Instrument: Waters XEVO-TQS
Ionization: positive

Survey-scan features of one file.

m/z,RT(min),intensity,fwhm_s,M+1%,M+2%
358.249,8.83,5.1e6,35,-,-
755.051,8.83,4.4e6,41,-,-
534.989,8.88,5.4e6,41,-,-
520.267,8.88,4.1e6,16,-,-
518.474,8.88,3.7e6,16,-,-
606.360,8.93,5.0e6,28,-,-
667.232,8.93,4.7e6,22,-,-
608.408,8.98,5.5e6,66,-,-
753.642,8.98,4.6e6,28,-,-
139.177,8.98,4.5e6,41,-,-
755.179,9.09,5.3e6,41,-,-
358.377,9.09,5.2e6,32,-,-
357.929,9.09,4.1e6,19,-,-
445.629,9.14,5.9e6,51,-,-
540.110,9.14,5.0e6,19,-,-
610.073,9.25,5.9e6,19,-,-
387.952,9.25,5.8e6,16,-,-
540.366,9.46,5.6e6,54,-,-
584.981,12.46,5.8e6,25,-,-
